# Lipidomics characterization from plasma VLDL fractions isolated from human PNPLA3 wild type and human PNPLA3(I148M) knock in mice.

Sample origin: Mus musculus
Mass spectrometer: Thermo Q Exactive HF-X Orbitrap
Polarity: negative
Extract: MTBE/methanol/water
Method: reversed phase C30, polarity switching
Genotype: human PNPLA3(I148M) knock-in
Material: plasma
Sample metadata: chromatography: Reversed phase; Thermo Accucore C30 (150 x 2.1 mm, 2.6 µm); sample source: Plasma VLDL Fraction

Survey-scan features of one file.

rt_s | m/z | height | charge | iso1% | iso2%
218 | 204.9564 | 4.4e4 | - | - | -
219 | 590.8976 | 6.0e4 | - | - | -
220 | 248.8271 | 5.9e4 | - | - | -
220 | 588.8358 | 5.2e4 | - | - | -
220 | 335.8915 | 4.6e4 | - | - | -
221 | 350.2706 | 1.7e5 | - | - | -
221 | 285.9091 | 7.5e4 | - | - | -
221 | 235.9193 | 5.6e4 | - | - | -
222 | 222.8976 | 6.2e4 | - | - | -
222 | 227.9066 | 4.9e4 | - | - | -
223 | 248.8302 | 7.7e4 | - | - | -
223 | 301.5255 | 4.2e4 | - | - | -
224 | 262.9895 | 6.6e4 | - | - | -
224 | 356.8882 | 6.3e4 | - | - | -
224 | 349.8734 | 5.6e4 | - | - | -
224 | 312.9200 | 4.7e4 | - | - | -
225 | 602.8535 | 5.7e4 | - | - | -
225 | 239.9028 | 5.4e4 | - | - | -
225 | 519.9196 | 4.4e4 | - | - | -
225 | 668.8420 | 4.2e4 | - | - | -
226 | 226.9655 | 9.6e4 | - | - | -
226 | 844.9482 | 8.4e4 | - | - | -
226 | 572.8222 | 6.6e4 | - | - | -
227 | 248.9326 | 7.3e4 | - | - | -
227 | 480.9601 | 6.6e4 | - | - | -
228 | 249.1177 | 7.5e4 | - | - | -
229 | 248.9493 | 1.6e5 | - | - | -
229 | 552.9425 | 9.3e4 | - | - | -
229 | 248.8269 | 6.8e4 | - | - | -
229 | 212.9789 | 6.5e4 | - | - | -
229 | 616.8698 | 5.6e4 | - | - | -
230 | 680.4151 | 1.8e5 | 1 | 52 | -
230 | 221.8005 | 5.0e4 | - | - | -
230 | 251.0916 | 5.0e4 | - | - | -
230 | 334.0261 | 4.5e4 | - | - | -
230 | 414.9851 | 4.2e4 | - | - | -
231 | 347.8758 | 6.2e4 | - | - | -
231 | 894.9440 | 4.3e4 | - | - | -
232 | 610.8424 | 9.0e4 | - | - | -
232 | 247.7955 | 7.5e4 | - | - | -
232 | 224.8034 | 5.0e4 | - | - | -
233 | 638.8123 | 6.0e4 | - | - | -
233 | 519.9196 | 4.9e4 | - | - | -
233 | 301.5262 | 4.7e4 | - | - | -
233 | 576.8824 | 5.9e4 | - | - | -
234 | 474.9074 | 4.7e4 | - | - | -
236 | 222.8976 | 4.3e4 | - | - | -
237 | 229.0499 | 5.7e4 | - | - | -
237 | 348.8826 | 5.4e4 | - | - | -
239 | 371.8764 | 6.6e4 | - | - | -
239 | 392.8196 | 4.9e4 | - | - | -
239 | 227.9067 | 4.5e4 | - | - | -
240 | 514.8938 | 7.9e4 | - | - | -
240 | 272.8986 | 4.8e4 | - | - | -
241 | 490.8585 | 6.1e4 | - | - | -
241 | 494.8529 | 5.5e4 | - | - | -
241 | 380.9312 | 4.9e4 | - | - | -
241 | 248.9973 | 2.1e5 | - | - | -
241 | 316.9610 | 5.8e4 | - | - | -
244 | 540.9236 | 8.2e4 | - | - | -
246 | 248.8301 | 7.8e4 | - | - | -
246 | 346.9972 | 7.8e4 | - | - | -
248 | 357.9045 | 6.0e4 | - | - | -
248 | 505.9038 | 5.9e4 | - | - | -
249 | 272.0507 | 4.9e4 | - | - | -
249 | 460.8920 | 5.5e4 | - | - | -
249 | 212.9104 | 4.6e4 | - | - | -
250 | 346.8832 | 5.0e4 | - | - | -
251 | 586.8379 | 9.0e4 | - | - | -
251 | 452.9231 | 5.8e4 | - | - | -
251 | 312.9200 | 5.3e4 | - | - | -
252 | 638.8131 | 6.7e4 | - | - | -
252 | 494.8529 | 6.2e4 | - | - | -
252 | 371.8759 | 6.0e4 | - | - | -
253 | 642.8070 | 7.3e4 | - | - | -
253 | 242.1765 | 6.4e4 | - | - | -
253 | 602.8536 | 6.2e4 | - | - | -
254 | 522.9103 | 6.1e4 | - | - | -
254 | 644.8041 | 4.6e4 | - | - | -
255 | 371.1187 | 5.0e4 | - | - | -
256 | 230.0415 | 5.2e4 | - | - | -
257 | 424.8884 | 1.3e5 | - | - | -
257 | 225.9081 | 1.2e5 | - | - | -
257 | 250.9805 | 8.9e4 | - | - | -
257 | 362.8758 | 7.7e4 | - | - | -
257 | 556.8709 | 6.9e4 | - | - | -
258 | 248.8267 | 7.7e4 | - | - | -
258 | 472.9108 | 5.4e4 | - | - | -
258 | 480.9607 | 5.3e4 | - | - | -
258 | 616.8701 | 7.9e4 | - | - | -
258 | 230.9560 | 6.0e4 | - | - | -
259 | 338.2706 | 1.6e5 | - | - | -
259 | 460.8921 | 5.8e4 | - | - | -
260 | 467.9483 | 4.2e4 | - | - | -
261 | 224.9054 | 9.4e4 | - | - | -
262 | 621.8676 | 4.6e4 | - | - | -
263 | 248.8305 | 8.6e4 | - | - | -
263 | 250.1598 | 6.9e4 | - | - | -
263 | 534.8666 | 4.5e4 | - | - | -
264 | 331.9730 | 7.7e4 | - | - | -
264 | 272.0510 | 5.3e4 | - | - | -
265 | 339.9045 | 1.4e5 | - | - | -
265 | 602.8539 | 7.7e4 | - | - | -
266 | 224.9108 | 8.9e4 | - | - | -
266 | 634.8808 | 7.8e4 | - | - | -
266 | 590.8976 | 7.8e4 | - | - | -
266 | 247.7952 | 6.7e4 | - | - | -
266 | 371.1187 | 4.8e4 | - | - | -
266 | 471.9427 | 4.2e4 | - | - | -
266 | 566.8925 | 4.2e4 | - | - | -
267 | 244.0554 | 6.4e4 | - | - | -
267 | 514.8941 | 5.5e4 | - | - | -
268 | 285.9092 | 7.5e4 | - | - | -
269 | 248.7298 | 8.4e4 | - | - | -
269 | 349.8732 | 5.9e4 | - | - | -
270 | 346.9973 | 4.8e4 | - | - | -
271 | 334.0265 | 4.5e4 | - | - | -
274 | 326.2702 | 1.2e5 | - | - | -
274 | 304.9144 | 7.2e4 | - | - | -
274 | 470.9131 | 5.0e4 | - | - | -
274 | 201.0988 | 4.5e4 | - | - | -
274 | 576.8824 | 7.3e4 | - | - | -
274 | 584.8402 | 6.3e4 | - | - | -
274 | 301.5251 | 5.0e4 | - | - | -
275 | 224.9094 | 1.1e5 | - | - | -
276 | 236.9299 | 1.5e5 | - | - | -
276 | 362.8757 | 1.3e5 | - | - | -
276 | 230.9559 | 8.4e4 | - | - | -
276 | 844.9480 | 6.7e4 | - | - | -
276 | 249.9633 | 5.8e4 | - | - | -
277 | 285.9091 | 8.4e4 | - | - | -
277 | 357.9046 | 6.2e4 | - | - | -
278 | 249.2146 | 6.0e4 | - | - | -
278 | 621.8671 | 5.0e4 | - | - | -
279 | 392.8199 | 6.9e4 | - | - | -
279 | 504.8761 | 4.9e4 | - | - | -
279 | 638.8123 | 4.5e4 | - | - | -
280 | 316.9610 | 6.3e4 | - | - | -
281 | 248.9494 | 2.0e5 | - | - | -
281 | 644.8045 | 6.3e4 | - | - | -
281 | 372.1139 | 4.6e4 | - | - | -
282 | 634.8805 | 5.8e4 | - | - | -
282 | 212.9789 | 5.7e4 | - | - | -
282 | 249.1174 | 8.2e4 | - | - | -
282 | 556.8709 | 7.6e4 | - | - | -
282 | 598.9217 | 4.6e4 | - | - | -
285 | 508.8932 | 7.6e4 | - | - | -
285 | 494.8528 | 6.4e4 | - | - | -
285 | 229.0081 | 6.2e4 | - | - | -
285 | 506.8723 | 6.0e4 | - | - | -
285 | 247.7952 | 5.8e4 | - | - | -
285 | 844.9479 | 5.8e4 | - | - | -
286 | 212.9648 | 6.5e4 | - | - | -
286 | 250.9806 | 5.0e4 | - | - | -
287 | 460.8920 | 5.5e4 | - | - | -
288 | 492.8559 | 8.0e4 | - | - | -
288 | 245.9889 | 4.7e4 | - | - | -
289 | 623.8646 | 5.5e4 | - | - | -
289 | 470.9124 | 5.5e4 | - | - | -
289 | 514.8935 | 5.5e4 | - | - | -
290 | 346.8598 | 6.3e4 | - | - | -
290 | 230.9559 | 6.0e4 | - | - | -
290 | 249.2141 | 5.4e4 | - | - | -
290 | 346.9969 | 7.2e4 | - | - | -
290 | 201.0987 | 6.1e4 | - | - | -
290 | 249.9638 | 5.7e4 | - | - | -
291 | 522.9106 | 5.5e4 | - | - | -
293 | 251.0916 | 8.3e4 | - | - | -
293 | 540.9236 | 6.6e4 | - | - | -
293 | 668.8419 | 4.9e4 | - | - | -
294 | 248.8270 | 7.4e4 | - | - | -
294 | 357.9047 | 5.3e4 | - | - | -
294 | 426.8866 | 4.6e4 | - | - | -
296 | 490.8585 | 6.5e4 | - | - | -
296 | 480.9605 | 6.1e4 | - | - | -
296 | 576.8829 | 5.2e4 | - | - | -
297 | 223.7976 | 7.2e4 | - | - | -
297 | 316.0961 | 7.0e4 | - | - | -
297 | 348.8574 | 5.3e4 | - | - | -
297 | 356.8882 | 4.8e4 | - | - | -
298 | 331.9730 | 7.7e4 | - | - | -
298 | 242.1764 | 6.1e4 | - | - | -
298 | 452.9235 | 5.6e4 | - | - | -
298 | 584.8408 | 4.6e4 | - | - | -
299 | 235.9193 | 6.6e4 | - | - | -
299 | 550.9450 | 8.9e4 | - | - | -
299 | 346.8599 | 6.5e4 | - | - | -
300 | 224.9053 | 1.1e5 | - | - | -
300 | 371.1189 | 9.0e4 | - | - | -
301 | 249.9640 | 7.1e4 | - | - | -
301 | 494.8524 | 6.0e4 | - | - | -
303 | 243.0605 | 5.1e4 | - | - | -
303 | 554.9388 | 4.9e4 | - | - | -
304 | 542.8528 | 7.5e4 | - | - | -
306 | 844.9475 | 6.4e4 | - | - | -
306 | 548.9483 | 5.3e4 | - | - | -
307 | 490.8586 | 7.4e4 | - | - | -
307 | 230.9560 | 6.5e4 | - | - | -
307 | 227.0281 | 6.2e4 | - | - | -
307 | 573.8905 | 5.5e4 | - | - | -
307 | 348.8574 | 5.5e4 | - | - | -
307 | 346.8599 | 7.0e4 | - | - | -
308 | 210.8837 | 1.8e5 | - | - | -
308 | 357.9047 | 5.9e4 | - | - | -
308 | 548.8823 | 5.2e4 | - | - | -
310 | 472.9108 | 7.2e4 | - | - | -
310 | 584.8412 | 5.8e4 | - | - | -
311 | 304.9143 | 7.1e4 | - | - | -
311 | 585.9091 | 5.8e4 | - | - | -
311 | 621.8669 | 5.3e4 | - | - | -
311 | 587.9058 | 5.0e4 | - | - | -
312 | 224.9087 | 1.0e5 | - | - | -
312 | 212.9789 | 6.6e4 | - | - | -
312 | 231.0481 | 6.6e4 | - | - | -
312 | 249.1204 | 6.1e4 | - | - | -
312 | 316.9612 | 6.1e4 | - | - | -
312 | 230.0415 | 5.5e4 | - | - | -
314 | 248.8293 | 8.5e4 | - | - | -
315 | 248.9493 | 2.0e5 | - | - | -
315 | 534.9310 | 1.0e5 | - | - | -
315 | 542.8531 | 7.7e4 | - | - | -
315 | 638.8124 | 6.7e4 | - | - | -
315 | 334.0263 | 5.5e4 | - | - | -
316 | 572.8220 | 6.6e4 | - | - | -
316 | 590.8318 | 5.4e4 | - | - | -
317 | 316.0961 | 7.6e4 | - | - | -
317 | 844.9481 | 6.5e4 | - | - | -
317 | 576.8826 | 6.3e4 | - | - | -
317 | 249.9638 | 6.2e4 | - | - | -
317 | 250.9804 | 5.5e4 | - | - | -
318 | 623.8642 | 6.1e4 | - | - | -
318 | 301.5272 | 5.1e4 | - | - | -
318 | 227.0281 | 5.1e4 | - | - | -
318 | 353.9548 | 4.8e4 | - | - | -
319 | 544.8468 | 4.9e4 | - | - | -
320 | 212.9790 | 6.4e4 | - | - | -
320 | 357.9046 | 4.7e4 | - | - | -
321 | 224.9093 | 9.0e4 | - | - | -
321 | 632.8837 | 4.4e4 | - | - | -
322 | 602.8534 | 5.7e4 | - | - | -
323 | 247.7952 | 8.2e4 | - | - | -
323 | 229.0504 | 7.5e4 | - | - | -
324 | 248.9973 | 2.1e5 | - | - | -
324 | 690.7835 | 5.2e4 | - | - | -
325 | 362.8758 | 6.2e4 | - | - | -
325 | 553.8804 | 4.3e4 | - | - | -
326 | 272.0506 | 8.1e4 | - | - | -
326 | 249.9638 | 6.1e4 | - | - | -
326 | 383.0796 | 5.4e4 | - | - | -
328 | 506.8719 | 7.6e4 | - | - | -
328 | 470.9130 | 5.0e4 | - | - | -
329 | 251.0916 | 5.9e4 | - | - | -
331 | 634.8807 | 7.5e4 | - | - | -
331 | 212.9647 | 6.8e4 | - | - | -
331 | 530.9339 | 5.8e4 | - | - | -
331 | 452.9233 | 6.7e4 | - | - | -
331 | 229.0081 | 6.2e4 | - | - | -
331 | 243.0604 | 5.6e4 | - | - | -
332 | 480.9606 | 7.4e4 | - | - | -
333 | 534.8667 | 6.2e4 | - | - | -
334 | 229.0508 | 6.3e4 | - | - | -
334 | 384.9488 | 6.2e4 | - | - | -
334 | 334.0265 | 5.2e4 | - | - | -
334 | 584.8403 | 5.0e4 | - | - | -
335 | 272.0508 | 6.3e4 | - | - | -
335 | 250.9805 | 6.3e4 | - | - | -
335 | 225.9081 | 6.1e4 | - | - | -
336 | 514.8942 | 8.4e4 | - | - | -
336 | 616.8697 | 8.3e4 | - | - | -
336 | 472.9113 | 6.0e4 | - | - | -
336 | 301.5247 | 4.7e4 | - | - | -
336 | 554.9393 | 4.3e4 | - | - | -
337 | 540.9234 | 7.0e4 | - | - | -
338 | 573.8910 | 4.4e4 | - | - | -
339 | 262.9895 | 8.3e4 | - | - | -
339 | 602.8534 | 7.3e4 | - | - | -
339 | 504.8767 | 4.7e4 | - | - | -
339 | 452.9235 | 5.6e4 | - | - | -
340 | 219.0983 | 7.0e4 | - | - | -
340 | 316.0963 | 5.9e4 | - | - | -
340 | 621.8673 | 5.3e4 | - | - | -
341 | 248.8305 | 9.7e4 | - | - | -
341 | 634.8802 | 6.8e4 | - | - | -
341 | 251.0915 | 6.3e4 | - | - | -
341 | 522.9103 | 4.9e4 | - | - | -
343 | 312.9195 | 4.5e4 | - | - | -
344 | 574.8183 | 4.5e4 | - | - | -
345 | 540.9233 | 5.2e4 | - | - | -
346 | 486.9517 | 4.9e4 | - | - | -
347 | 331.9730 | 7.8e4 | - | - | -
347 | 334.0263 | 5.2e4 | - | - | -
348 | 346.9974 | 6.8e4 | - | - | -
348 | 227.0281 | 6.7e4 | - | - | -
348 | 490.8588 | 5.9e4 | - | - | -
349 | 587.9059 | 5.1e4 | - | - | -
351 | 471.9429 | 4.7e4 | - | - | -
352 | 301.5244 | 4.8e4 | - | - | -
353 | 248.9494 | 2.2e5 | - | - | -
353 | 556.8708 | 6.5e4 | - | - | -
353 | 548.8828 | 5.6e4 | - | - | -
353 | 272.0509 | 5.0e4 | - | - | -
354 | 460.8918 | 5.4e4 | - | - | -
354 | 212.9789 | 5.4e4 | - | - | -
354 | 623.8657 | 4.6e4 | - | - | -
355 | 508.8931 | 6.9e4 | - | - | -
355 | 230.0414 | 6.0e4 | - | - | -
355 | 208.0725 | 9.3e4 | - | - | -
355 | 248.9321 | 6.7e4 | - | - | -
355 | 472.9106 | 5.1e4 | - | - | -
356 | 251.0916 | 8.0e4 | - | - | -
357 | 486.9521 | 7.2e4 | - | - | -
357 | 346.9975 | 7.2e4 | - | - | -
357 | 243.0604 | 5.4e4 | - | - | -
357 | 621.8677 | 4.9e4 | - | - | -
358 | 210.8838 | 1.7e5 | - | - | -
358 | 362.8759 | 1.4e5 | - | - | -
358 | 304.9145 | 8.0e4 | - | - | -
358 | 225.9080 | 7.6e4 | - | - | -
358 | 494.8526 | 5.0e4 | - | - | -
358 | 844.9488 | 4.2e4 | - | - | -
359 | 242.1765 | 7.5e4 | - | - | -
359 | 587.9061 | 4.8e4 | - | - | -
360 | 424.8885 | 7.3e4 | - | - | -
360 | 584.8412 | 5.6e4 | - | - | -
360 | 359.1082 | 4.8e4 | - | - | -
361 | 371.1189 | 6.4e4 | - | - | -
361 | 534.8664 | 5.0e4 | - | - | -
362 | 490.8591 | 5.1e4 | - | - | -
363 | 452.9232 | 5.3e4 | - | - | -
366 | 212.9648 | 5.8e4 | - | - | -
367 | 249.0019 | 2.1e5 | - | - | -
367 | 229.0081 | 5.6e4 | - | - | -
368 | 224.9077 | 1.1e5 | - | - | -
368 | 249.9637 | 6.2e4 | - | - | -
368 | 504.8773 | 5.1e4 | - | - | -
369 | 369.8784 | 8.7e4 | - | - | -
369 | 249.2142 | 6.8e4 | - | - | -
371 | 212.9790 | 6.7e4 | - | - | -
371 | 334.0262 | 4.7e4 | - | - | -
372 | 514.8936 | 7.6e4 | - | - | -
372 | 244.1139 | 6.7e4 | - | - | -
372 | 460.8916 | 5.8e4 | - | - | -
372 | 301.5248 | 5.5e4 | - | - | -
372 | 621.8661 | 5.1e4 | - | - | -
373 | 272.0508 | 6.6e4 | - | - | -
374 | 548.8825 | 6.4e4 | - | - | -
374 | 844.9479 | 5.5e4 | - | - | -
375 | 508.8937 | 5.3e4 | - | - | -
375 | 573.8911 | 4.2e4 | - | - | -
377 | 616.8705 | 9.1e4 | - | - | -
377 | 353.9546 | 5.3e4 | - | - | -
378 | 285.9090 | 9.5e4 | - | - | -
379 | 243.0604 | 6.1e4 | - | - | -
379 | 632.8831 | 5.7e4 | - | - | -
380 | 494.8528 | 5.4e4 | - | - | -
380 | 506.8721 | 5.3e4 | - | - | -
380 | 349.8731 | 4.9e4 | - | - | -
381 | 208.0725 | 6.6e4 | - | - | -
382 | 248.8309 | 1.0e5 | - | - | -
382 | 346.8599 | 7.4e4 | - | - | -
382 | 242.1765 | 6.1e4 | - | - | -
382 | 362.8761 | 5.4e4 | - | - | -
385 | 346.9974 | 8.3e4 | - | - | -
385 | 230.0415 | 6.0e4 | - | - | -
385 | 202.9178 | 4.4e4 | - | - | -
386 | 248.7297 | 1.0e5 | - | - | -
386 | 249.2143 | 7.0e4 | - | - | -
388 | 251.0917 | 5.2e4 | - | - | -
388 | 227.0280 | 6.3e4 | - | - | -
389 | 458.8947 | 1.1e5 | - | - | -
389 | 301.5267 | 6.2e4 | - | - | -
392 | 534.9317 | 1.3e5 | - | - | -
392 | 236.9298 | 8.2e4 | - | - | -
392 | 612.8388 | 7.9e4 | - | - | -
392 | 505.9040 | 7.9e4 | - | - | -
393 | 632.8835 | 9.2e4 | - | - | -
393 | 573.8909 | 8.0e4 | - | - | -
393 | 584.8408 | 7.9e4 | - | - | -
393 | 272.0509 | 7.6e4 | - | - | -
394 | 602.8537 | 1.3e5 | - | - | -
394 | 494.8523 | 5.9e4 | - | - | -
394 | 688.9570 | 4.9e4 | - | - | -
395 | 640.8102 | 1.4e5 | - | - | -
395 | 619.8696 | 8.4e4 | - | - | -
395 | 566.8925 | 6.8e4 | - | - | -
395 | 504.8786 | 6.2e4 | - | - | -
396 | 588.8349 | 1.2e5 | - | - | -
396 | 690.7839 | 6.1e4 | - | - | -
396 | 359.1081 | 5.5e4 | - | - | -
396 | 247.7952 | 9.5e4 | - | - | -
396 | 414.9849 | 7.8e4 | - | - | -
397 | 514.9215 | 1.2e5 | - | - | -
397 | 354.3019 | 9.3e4 | - | - | -
397 | 670.8387 | 9.0e4 | - | - | -
397 | 460.8917 | 8.6e4 | - | - | -
397 | 548.8828 | 8.1e4 | - | - | -
397 | 219.0984 | 8.0e4 | - | - | -
397 | 372.1138 | 5.8e4 | - | - | -
397 | 636.8140 | 4.7e4 | - | - | -
398 | 208.0725 | 7.8e4 | - | - | -
